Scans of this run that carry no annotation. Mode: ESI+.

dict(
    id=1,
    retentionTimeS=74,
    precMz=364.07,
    mz=np.array([364.09,364.06,361.64,339.14,329.08,322.13,254.12,246.70,241.11,226.07,183.09,173.05,153.06,152.06,135.16,135.11,135.08,114.56,110.03,102.06,54.93,52.60]),
    relInt=np.array([6,10,6,6,7,8,9,6,6,7,10,7,8,100,6,7,6,7,6,10,6,6])
)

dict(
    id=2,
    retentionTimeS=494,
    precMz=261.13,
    mz=np.array([261.13,259.15,259.09,254.43,244.98,244.00,236.00,223.92,223.26,219.03,208.41,200.92,199.95,198.01,170.36,160.93,156.14,132.98,112.07,111.84,78.54,51.41]),
    relInt=np.array([100,19,6,6,8,7,8,6,7,6,6,7,7,6,6,7,6,7,6,8,8,7])
)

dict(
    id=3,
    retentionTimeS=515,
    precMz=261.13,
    mz=np.array([261.13,259.15,259.06,243.90,243.24,238.50,236.14,234.94,227.18,227.04,216.89,216.43,210.58,191.10,183.91,166.98,131.63,120.97,119.18,110.58,99.64,76.59]),
    relInt=np.array([100,7,13,6,7,6,7,7,6,6,7,7,8,7,8,7,8,6,7,7,9,10])
)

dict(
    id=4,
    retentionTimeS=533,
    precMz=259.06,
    mz=np.array([259.18,259.05,257.25,254.84,241.00,237.99,230.59,219.94,215.89,198.91,183.45,171.93,171.86,168.46,162.94,151.91,131.94,128.23,121.62,96.71,68.66,68.63]),
    relInt=np.array([55,99,100,64,56,54,44,44,51,76,44,50,51,49,66,48,58,51,59,56,48,54])
)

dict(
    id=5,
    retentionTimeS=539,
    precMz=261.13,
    mz=np.array([261.13,260.87,250.91,249.41,245.94,238.93,237.01,236.51,233.59,231.39,226.92,219.10,181.50,179.33,172.89,170.47,143.25,131.48,127.04,96.88,79.39,63.12]),
    relInt=np.array([100,7,6,6,7,6,8,6,6,5,7,6,6,7,9,7,8,8,8,6,6,8])
)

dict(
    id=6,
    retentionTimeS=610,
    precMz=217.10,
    mz=np.array([217.10,215.17,214.92,214.82,203.76,200.57,179.99,179.00,178.91,178.44,164.71,159.95,147.87,145.62,135.98,122.21,83.42,79.94,76.70,75.61,69.94,54.24]),
    relInt=np.array([100,7,6,8,8,7,6,6,5,9,6,7,6,7,5,5,6,7,5,6,5,6])
)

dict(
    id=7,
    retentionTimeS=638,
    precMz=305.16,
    mz=np.array([305.16,305.05,303.42,282.40,280.87,278.61,255.18,248.04,235.88,233.91,228.01,226.89,217.00,209.87,190.87,184.88,153.72,151.07,141.06,134.32,70.49,58.70]),
    relInt=np.array([100,7,9,6,15,11,6,7,8,9,8,8,10,8,9,6,7,7,10,7,11,9])
)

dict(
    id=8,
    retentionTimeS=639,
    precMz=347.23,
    mz=np.array([347.23,345.66,325.88,324.88,304.59,265.87,247.09,232.18,189.53,163.47,131.87,64.84]),
    relInt=np.array([100,6,6,6,6,6,7,8,7,7,7,9])
)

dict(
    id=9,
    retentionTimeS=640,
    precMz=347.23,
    mz=np.array([347.23,345.24,325.87,323.32,321.53,320.50,305.23,300.06,266.10,260.43,259.83,237.87,215.47,204.46,179.89,177.49,170.51,132.94,130.06,115.57,106.01,56.21]),
    relInt=np.array([100,6,5,6,7,5,5,5,5,5,6,5,6,5,5,7,6,5,5,5,6,7])
)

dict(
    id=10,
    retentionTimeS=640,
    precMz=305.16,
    mz=np.array([305.27,305.16,292.09,285.28,285.04,281.92,265.89,263.90,262.86,256.92,245.89,244.87,231.43,226.88,216.04,202.98,188.40,178.88,171.10,165.25,59.21]),
    relInt=np.array([6,100,5,6,6,6,5,7,5,5,5,6,8,6,5,5,6,6,6,6,6])
)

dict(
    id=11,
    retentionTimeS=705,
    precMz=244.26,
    mz=np.array([244.48,244.26,242.28,228.68,222.64,219.74,214.52,209.64,208.18,206.61,203.92,199.51,189.13,177.29,167.39,160.08,153.78,145.99,130.27,129.50,117.99,68.54]),
    relInt=np.array([6,100,19,6,6,6,7,7,7,6,6,6,6,6,6,7,8,6,7,7,7,6])
)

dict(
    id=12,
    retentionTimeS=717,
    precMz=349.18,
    mz=np.array([349.18,339.20,334.86,316.40,314.85,312.03,311.03,307.97,291.57,277.04,250.17,248.02,247.74,236.16,236.04,216.13,185.85,185.22,184.58,184.27,126.44,110.53]),
    relInt=np.array([100,8,10,10,11,8,8,9,11,9,17,13,9,10,12,9,8,10,11,10,9,9])
)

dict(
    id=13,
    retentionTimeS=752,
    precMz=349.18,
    mz=np.array([349.18,348.86,347.13,329.33,314.86,302.26,294.63,293.93,289.05,288.45,267.06,265.86,256.06,251.94,229.03,204.84,190.87,176.02,115.34,98.06]),
    relInt=np.array([100,8,7,6,8,7,7,9,11,9,7,9,9,7,10,8,8,8,9,9])
)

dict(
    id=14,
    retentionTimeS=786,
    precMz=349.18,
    mz=np.array([349.27,349.18,347.22,347.18,347.06,319.05,316.61,315.35,312.09,310.83,309.02,307.90,301.24,279.94,248.91,240.04,237.53,237.10,171.15,143.04,117.26,72.67]),
    relInt=np.array([8,100,10,8,9,7,9,8,11,8,10,8,8,7,7,7,11,7,7,7,7,9])
)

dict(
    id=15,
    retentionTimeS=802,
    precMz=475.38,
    mz=np.array([436.82,434.44,421.36,410.82,408.08,404.86,375.28,311.27,308.34,293.21,275.97,267.08,251.18,250.18,249.18,245.66,209.01,208.11,118.00,94.09,69.43]),
    relInt=np.array([10,14,8,9,8,8,9,8,13,9,12,8,11,19,100,11,10,8,10,14,14])
)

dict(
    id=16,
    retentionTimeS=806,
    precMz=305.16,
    mz=np.array([305.22,305.16,297.92,283.70,283.11,271.94,269.05,264.52,263.12,254.89,249.18,248.14,212.74,207.14,188.98,180.34,171.01,153.27,123.71,60.66,60.61,59.03]),
    relInt=np.array([3,100,3,3,3,2,2,2,4,2,10,3,2,3,2,2,3,3,3,3,3,2])
)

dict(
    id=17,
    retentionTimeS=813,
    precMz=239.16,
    mz=np.array([239.16,237.11,225.65,225.62,223.17,203.96,202.34,195.91,185.04,152.74,151.11,147.00,111.04,102.03,91.16,78.35,56.29]),
    relInt=np.array([100,6,7,7,6,9,6,6,6,7,8,7,5,7,7,8,6])
)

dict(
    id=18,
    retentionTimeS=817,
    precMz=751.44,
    mz=np.array([439.20,438.19,437.19,385.10,372.86,339.24,338.24,337.23,336.87,300.78]),
    relInt=np.array([4,13,23,3,3,8,18,100,3,3])
)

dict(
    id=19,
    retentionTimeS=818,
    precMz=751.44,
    mz=np.array([668.90,660.14,439.20,438.19,437.19,399.85,357.63,340.25,339.24,338.24,337.23,258.56,224.56,216.18,203.12,187.07,173.96,163.14,156.14,147.32,59.23,50.41]),
    relInt=np.array([5,4,4,11,27,4,4,5,7,25,100,5,4,4,5,5,4,5,4,4,5,4])
)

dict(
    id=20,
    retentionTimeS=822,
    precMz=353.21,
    mz=np.array([353.34,353.21,351.18,350.19,333.72,332.51,329.32,311.32,293.21,285.01,280.47,273.10,266.27,259.07,246.21,205.04,195.44,174.03,173.05,173.02,151.35,146.41]),
    relInt=np.array([2,100,7,3,2,2,7,3,2,2,2,3,2,2,2,9,2,2,2,24,2,2])
)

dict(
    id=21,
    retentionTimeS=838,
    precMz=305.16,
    mz=np.array([305.23,305.16,305.03,289.77,263.87,261.91,260.39,246.22,245.15,220.23,217.41,209.12,205.12,181.29,177.88,166.62,145.01,139.27,115.13,98.96,65.38,60.11]),
    relInt=np.array([5,100,7,6,6,6,6,6,5,5,5,6,7,7,5,6,6,6,5,5,5,5])
)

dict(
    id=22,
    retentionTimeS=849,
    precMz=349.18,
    mz=np.array([349.25,349.18,347.20,347.12,324.89,314.57,302.85,282.90,280.01,267.86,254.83,249.18,237.87,229.32,211.29,208.89,205.36,193.38,162.78,158.97,113.01,79.38]),
    relInt=np.array([9,100,8,7,7,6,8,10,8,6,7,9,7,8,7,8,7,7,8,7,8,7])
)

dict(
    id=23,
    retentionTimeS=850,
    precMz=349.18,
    mz=np.array([349.18,349.04,347.18,324.88,323.82,315.22,302.85,300.91,285.73,275.73,275.27,254.39,253.03,239.09,198.15,179.06,163.12,161.36,158.97,135.05,127.88,82.40]),
    relInt=np.array([100,5,6,6,6,6,5,5,4,4,4,6,5,5,6,5,5,4,6,5,5,5])
)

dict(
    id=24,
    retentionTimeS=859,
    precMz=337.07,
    mz=np.array([337.23,337.07,336.97,335.22,333.43,328.28,321.30,319.17,306.18,303.01,298.17,278.22,273.92,247.98,239.16,212.62,187.02,159.97,146.18,141.96,122.06,78.06]),
    relInt=np.array([13,100,7,7,8,7,7,10,8,9,8,7,8,7,13,7,7,10,7,9,8,8])
)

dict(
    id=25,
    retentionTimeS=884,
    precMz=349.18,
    mz=np.array([349.28,349.18,345.52,339.26,335.30,330.70,330.61,329.32,313.62,307.20,303.91,287.21,266.96,251.17,241.23,231.25,182.60,179.07,147.09,141.75,128.48,107.39]),
    relInt=np.array([7,100,5,5,10,6,7,7,6,5,5,6,5,5,7,7,5,5,5,7,5,5])
)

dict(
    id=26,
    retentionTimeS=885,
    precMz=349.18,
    mz=np.array([349.18,348.97,347.28,347.22,343.67,329.31,325.88,301.90,295.17,281.93,259.49,249.17,243.49,240.90,222.18,211.92,185.12,181.53,114.36,108.06,97.96,65.59]),
    relInt=np.array([100,7,7,7,7,10,6,6,6,7,7,6,6,7,7,7,6,7,7,6,6,7])
)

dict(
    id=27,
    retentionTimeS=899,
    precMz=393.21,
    mz=np.array([393.21,393.04,391.70,390.23,379.30,378.28,374.06,371.12,344.34,292.14,279.21,258.90,258.07,251.08,187.40,182.97,173.07,168.09,149.14,136.76,115.97,86.80]),
    relInt=np.array([100,8,8,8,8,12,8,9,9,8,10,7,7,8,8,7,8,7,8,9,8,8])
)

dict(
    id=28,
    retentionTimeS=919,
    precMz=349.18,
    mz=np.array([349.18,347.18,346.54,320.00,316.79,313.19,295.87,285.85,264.03,263.89,257.86,249.27,240.08,239.45,217.14,209.49,189.45,183.25,136.99,119.97,92.72,63.93]),
    relInt=np.array([100,4,4,5,5,5,5,4,5,3,3,4,3,4,3,4,5,4,3,3,5,3])
)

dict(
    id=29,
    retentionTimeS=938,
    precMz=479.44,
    mz=np.array([479.44,477.42,477.29,463.43,462.43,461.43,424.38,422.37,421.36,358.37,350.26,341.74,325.90,323.34,322.38,322.33,321.32,226.14,181.08,180.38,103.89,103.06]),
    relInt=np.array([100,19,6,6,25,35,8,11,18,7,7,6,5,5,5,11,29,6,6,5,6,5])
)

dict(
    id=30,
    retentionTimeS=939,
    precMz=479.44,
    mz=np.array([479.44,479.20,477.44,462.43,461.43,461.34,441.30,437.77,422.36,421.36,417.94,346.30,322.32,321.33,320.50,243.90,225.14,200.71,182.09,180.11,160.03,119.09]),
    relInt=np.array([100,9,9,48,59,7,8,10,18,24,10,8,12,11,8,7,7,7,7,7,7,8])
)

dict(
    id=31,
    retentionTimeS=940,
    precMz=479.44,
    mz=np.array([479.44,462.43,461.43,461.25,460.87,441.35,422.36,421.37,369.07,321.33,319.31,306.95,271.16,226.14,225.14,217.11,154.06,125.11,124.08,112.29,93.48,91.82]),
    relInt=np.array([100,36,65,9,9,9,9,34,9,28,9,9,11,9,18,9,9,9,11,9,8,9])
)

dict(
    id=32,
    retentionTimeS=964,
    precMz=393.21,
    mz=np.array([393.27,393.21,393.16,392.94,391.31,391.20,391.16,390.73,381.21,364.44,364.35,335.00,330.93,318.13,281.05,259.60,224.06,223.06,221.97,192.94,161.14,159.83]),
    relInt=np.array([8,100,5,6,11,5,7,7,6,8,6,5,6,6,5,8,6,6,5,9,6,6])
)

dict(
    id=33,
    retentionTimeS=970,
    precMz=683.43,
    mz=np.array([683.44,683.29,681.01,664.47,620.30,615.48,557.68,547.41,500.71,496.24,431.12,388.84,347.18,321.67,226.95,193.12,130.84,128.95,72.15]),
    relInt=np.array([100,7,6,5,5,6,6,7,6,6,5,5,7,5,6,6,6,6,5])
)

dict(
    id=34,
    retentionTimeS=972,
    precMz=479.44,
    mz=np.array([479.44,464.44,463.42,462.43,462.08,461.50,461.43,422.37,421.36,421.29,405.38,341.29,330.93,317.38,267.08,261.22,227.16,226.15,155.18,125.11,123.09,115.86]),
    relInt=np.array([100,9,11,11,9,11,61,12,14,9,8,9,8,9,9,8,10,16,8,27,8,8])
)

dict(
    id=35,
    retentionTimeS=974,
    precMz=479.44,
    mz=np.array([479.44,477.43,477.31,463.37,462.43,461.43,459.40,434.38,422.38,421.36,411.33,377.12,341.33,322.32,321.33,311.31,293.29,225.14,221.15,158.30,112.39,67.52]),
    relInt=np.array([100,7,8,8,46,64,9,8,12,20,7,7,9,9,14,7,8,44,8,7,10,8])
)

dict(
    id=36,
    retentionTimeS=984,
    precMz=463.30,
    mz=np.array([463.30,460.18,437.40,423.70,420.15,389.22,377.19,373.31,341.20,337.16,323.78,323.03,318.97,249.01,241.88,203.01,201.92,173.08,127.04,59.03]),
    relInt=np.array([100,5,5,6,6,7,7,6,6,11,5,6,8,5,6,6,7,6,6,5])
)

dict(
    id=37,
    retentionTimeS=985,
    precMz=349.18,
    mz=np.array([349.18,347.07,334.51,292.20,286.65,268.63,261.25,222.15,217.70,212.42,210.11,208.10,194.11,193.10,182.05,180.09,172.65,165.87,165.11,137.99,131.33,82.57]),
    relInt=np.array([100,3,4,4,4,4,3,3,3,3,7,3,19,3,4,3,3,3,6,4,3,4])
)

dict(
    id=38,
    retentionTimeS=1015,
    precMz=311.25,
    mz=np.array([311.50,311.25,311.20,309.20,309.13,285.87,282.87,279.16,271.88,270.64,266.01,244.15,238.56,185.74,184.78,169.95,139.05,137.50,120.73,86.09,74.98,70.96]),
    relInt=np.array([5,62,5,100,4,3,3,4,3,3,3,4,4,4,4,4,3,4,4,3,4,3])
)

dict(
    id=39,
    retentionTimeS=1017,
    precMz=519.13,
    mz=np.array([519.44,517.37,459.20,449.27,385.25,337.06,319.86,208.19,205.05,188.04,187.04,174.02,173.02,164.22,153.22,137.34,137.11,131.08,122.73,88.94,78.87,46.55]),
    relInt=np.array([9,10,8,8,8,11,9,8,17,26,100,12,31,8,8,8,10,7,8,9,8,9])
)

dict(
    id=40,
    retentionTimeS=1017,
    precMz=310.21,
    mz=np.array([310.20,308.16,307.11,304.72,275.01,266.05,230.26,227.02,221.58,221.15,202.88,186.61,174.27,165.05,157.02,138.18,133.90,111.04,110.97,80.40,80.28,67.18]),
    relInt=np.array([100,15,13,17,19,14,16,15,14,25,15,13,21,20,14,13,13,15,18,14,15,14])
)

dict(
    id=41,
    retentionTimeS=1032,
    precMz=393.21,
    mz=np.array([393.31,393.21,391.30,387.66,375.31,374.30,355.24,315.30,313.17,297.48,291.21,290.98,289.20,286.56,250.18,236.17,222.51,220.17,172.98,172.12,150.09,92.88]),
    relInt=np.array([23,100,5,5,8,10,5,5,5,5,5,5,5,7,5,8,5,7,5,8,6,4])
)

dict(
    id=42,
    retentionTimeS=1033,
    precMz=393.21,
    mz=np.array([393.31,393.21,392.99,391.19,374.29,362.30,353.12,322.23,293.11,290.99,276.19,246.00,224.02,221.17,220.16,217.46,176.12,174.43,173.08,149.02,96.23,89.38]),
    relInt=np.array([9,100,5,6,10,7,5,6,6,5,7,6,7,10,5,6,6,7,7,6,6,7])
)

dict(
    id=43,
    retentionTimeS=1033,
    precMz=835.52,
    mz=np.array([835.60,833.76,615.56,580.49,579.50,533.05,462.44,431.28,372.17,364.26,226.95,174.08,173.08,171.15,171.06,170.51,140.41,107.89,99.88,98.42,63.47,50.53]),
    relInt=np.array([8,13,9,7,7,8,9,9,8,8,10,14,100,7,8,8,9,8,8,8,10,8])
)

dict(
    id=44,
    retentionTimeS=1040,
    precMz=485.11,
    mz=np.array([485.29,485.11,483.42,483.36,483.31,482.32,482.29,454.97,427.33,423.85,415.47,403.72,380.85,315.12,292.51,284.90,257.24,226.95,220.62,163.80,151.97,150.06]),
    relInt=np.array([5,100,5,6,4,5,5,6,6,6,5,6,5,5,6,5,5,7,8,6,6,6])
)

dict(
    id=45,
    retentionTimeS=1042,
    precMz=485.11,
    mz=np.array([485.29,485.11,483.47,483.35,483.30,482.29,482.13,465.45,455.02,449.05,442.31,441.29,424.37,382.61,364.17,331.21,324.24,292.79,273.03,217.83,115.42,107.09]),
    relInt=np.array([2,100,2,2,2,4,2,2,2,2,2,2,3,2,2,2,2,2,2,2,2,2])
)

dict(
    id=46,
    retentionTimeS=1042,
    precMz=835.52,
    mz=np.array([835.78,835.56,833.77,832.55,829.77,763.50,702.81,634.88,626.96,462.40,460.29,443.26,421.38,378.82,323.19,312.20,226.95,174.08,173.08,116.92,73.62,58.86]),
    relInt=np.array([9,11,19,10,7,10,8,8,9,8,7,8,9,8,11,8,15,10,100,11,11,8])
)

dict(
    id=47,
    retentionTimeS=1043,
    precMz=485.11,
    mz=np.array([485.35,485.11,482.44,464.42,463.85,431.17,427.25,426.24,411.78,395.32,389.40,365.42,300.30,300.08,263.98,244.70,213.08,199.48,197.81,174.15,149.98,98.58]),
    relInt=np.array([3,100,2,3,3,3,3,3,2,2,3,4,3,2,2,3,3,3,3,2,3,2])
)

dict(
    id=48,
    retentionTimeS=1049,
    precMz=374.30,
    mz=np.array([374.30,374.22,372.21,371.17,352.99,345.24,339.32,331.28,317.29,317.26,311.12,305.15,304.97,300.97,294.39,288.11,262.91,226.18,203.06,129.05,120.94,88.39]),
    relInt=np.array([100,10,7,8,8,7,9,7,9,9,8,9,11,12,9,7,20,9,7,7,8,7])
)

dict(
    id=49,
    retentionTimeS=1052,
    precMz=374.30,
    mz=np.array([374.30,374.14,366.37,359.16,356.27,350.87,350.10,349.06,330.22,320.05,316.16,311.25,305.15,295.26,282.40,226.95,217.86,201.59,201.37,143.64,128.29,54.30]),
    relInt=np.array([100,8,10,7,6,9,6,7,7,8,8,8,12,6,7,7,7,9,6,6,6,8])
)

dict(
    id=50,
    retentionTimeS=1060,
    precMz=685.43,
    mz=np.array([685.79,685.43,639.50,599.45,578.21,568.00,515.94,480.84,470.19,455.33,454.33,446.89,377.25,356.85,356.20,329.26,315.28,266.92,226.95,188.03,178.90,54.34]),
    relInt=np.array([10,100,10,11,8,11,10,9,10,8,9,8,12,9,8,9,11,8,14,8,9,8])
)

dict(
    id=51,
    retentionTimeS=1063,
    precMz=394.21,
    mz=np.array([394.21,394.16,388.04,374.33,373.34,371.25,368.85,356.11,344.16,315.16,259.85,253.02,237.14,195.07,181.97,154.03,149.02,147.44,138.00,119.52,86.47,82.99]),
    relInt=np.array([100,22,27,26,32,27,34,23,27,28,21,24,23,29,25,27,27,26,24,23,24,35])
)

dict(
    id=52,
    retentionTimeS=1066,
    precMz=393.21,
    mz=np.array([393.29,393.21,392.86,390.23,389.51,388.42,376.34,353.68,324.21,311.13,290.17,265.41,229.09,200.15,198.54,190.92,184.90,149.02,135.87,135.55,93.52,67.05]),
    relInt=np.array([16,100,5,7,6,4,5,4,5,6,5,6,5,5,4,5,4,8,4,6,6,5])
)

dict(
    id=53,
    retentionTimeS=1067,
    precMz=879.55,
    mz=np.array([879.55,877.71,875.47,811.77,753.44,749.67,685.78,547.68,465.92,419.34,320.86,294.93,226.95,218.11,217.10,217.02,175.26,163.38,160.97,158.96,103.60,92.98]),
    relInt=np.array([7,8,8,8,8,7,7,7,7,7,9,7,20,16,100,8,7,7,7,7,8,11])
)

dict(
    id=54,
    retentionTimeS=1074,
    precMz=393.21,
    mz=np.array([393.28,393.21,391.31,373.34,365.50,349.35,349.06,274.68,251.18,248.68,237.93,232.34,228.90,207.12,205.12,176.99,174.29,167.03,158.96,153.11,140.00,105.86]),
    relInt=np.array([11,100,11,6,7,6,8,6,7,9,6,9,8,8,7,8,7,6,8,7,8,7])
)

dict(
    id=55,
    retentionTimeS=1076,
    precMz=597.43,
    mz=np.array([597.70,597.43,597.30,595.38,595.28,594.49,582.50,579.46,567.93,486.98,339.34,338.53,242.98,217.10,195.02,184.89,155.11,85.88,53.28]),
    relInt=np.array([6,100,6,6,5,6,7,5,6,5,5,9,5,7,6,6,7,5,6])
)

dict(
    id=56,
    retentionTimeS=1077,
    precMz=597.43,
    mz=np.array([597.43,595.46,595.42,588.40,565.83,557.72,518.99,490.17,460.95,448.31,436.41,435.41,435.38,399.51,397.28,354.71,243.95,238.90,235.83,173.07,158.96,74.11]),
    relInt=np.array([100,3,3,3,4,4,3,3,3,4,3,3,4,3,3,3,3,3,3,3,3,3])
)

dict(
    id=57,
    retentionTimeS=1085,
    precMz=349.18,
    mz=np.array([349.27,349.18,344.43,339.52,328.22,317.97,301.49,289.14,280.76,277.65,256.53,239.16,238.05,210.34,207.30,178.83,172.50,139.71,138.06,132.63,105.08,82.59]),
    relInt=np.array([12,100,2,2,2,2,2,2,2,2,2,2,2,2,2,2,2,2,2,2,2,2])
)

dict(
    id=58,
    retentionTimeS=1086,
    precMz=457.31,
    mz=np.array([457.31,457.25,455.31,447.04,415.45,413.26,411.31,393.21,387.53,333.23,329.16,296.09,287.49,261.48,250.69,240.10,226.95,225.05,221.08,212.20,169.59,158.97]),
    relInt=np.array([100,8,30,10,8,9,9,12,10,9,8,9,10,9,8,8,8,9,9,9,10,8])
)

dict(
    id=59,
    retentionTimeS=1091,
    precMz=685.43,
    mz=np.array([685.64,685.43,683.03,682.61,660.43,645.47,615.48,613.55,600.83,591.45,441.21,425.71,362.93,353.27,336.52,307.21,261.17,251.12,226.95,182.89,129.99,65.11]),
    relInt=np.array([9,100,8,7,7,7,7,8,7,8,7,7,7,7,9,7,10,8,12,7,8,8])
)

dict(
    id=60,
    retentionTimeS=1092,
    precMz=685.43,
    mz=np.array([685.66,685.43,683.46,650.38,631.59,624.35,615.51,607.37,599.36,547.15,518.14,461.20,432.37,428.11,362.87,353.27,343.13,307.10,287.26,265.11,249.16,195.06]),
    relInt=np.array([10,100,8,9,7,7,6,7,6,7,7,8,7,7,6,9,7,7,8,6,7,8])
)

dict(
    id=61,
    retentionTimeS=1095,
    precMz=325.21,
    mz=np.array([325.32,325.21,325.15,323.23,323.19,318.78,286.27,267.27,261.90,243.88,235.17,232.17,231.14,229.11,214.12,213.16,204.66,145.12,133.09,130.99,128.05,119.09]),
    relInt=np.array([6,100,11,6,10,8,9,6,6,7,6,6,7,6,5,7,6,7,9,6,6,11])
)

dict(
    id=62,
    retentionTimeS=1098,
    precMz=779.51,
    mz=np.array([779.59,779.52,777.81,777.55,776.52,740.99,730.45,498.90,488.87,456.84,393.32,330.20,329.24,326.21,309.19,306.90,306.13,226.97,226.95,202.12,184.07,158.96]),
    relInt=np.array([10,100,8,8,8,7,7,10,7,8,7,7,7,7,10,8,8,10,11,7,14,7])
)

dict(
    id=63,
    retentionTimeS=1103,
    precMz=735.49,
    mz=np.array([735.48,732.53,732.47,731.49,698.65,669.42,656.14,603.94,567.88,508.43,475.38,474.42,474.38,458.37,456.37,455.31,374.89,372.81,247.10,236.15,226.95,215.05]),
    relInt=np.array([100,6,6,6,6,8,8,6,6,7,9,6,6,6,6,8,6,6,6,12,10,7])
)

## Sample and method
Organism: Peltigera hymenina (lichen)
Instrument: maXis
Material: lichen surface scrape
Method: UHPLC C18, Maxis Q-TOF, positive ESI
Extract: 50:50 acetonitrile/water
Project: Peltigera sp Lichen Average Surface Scrape
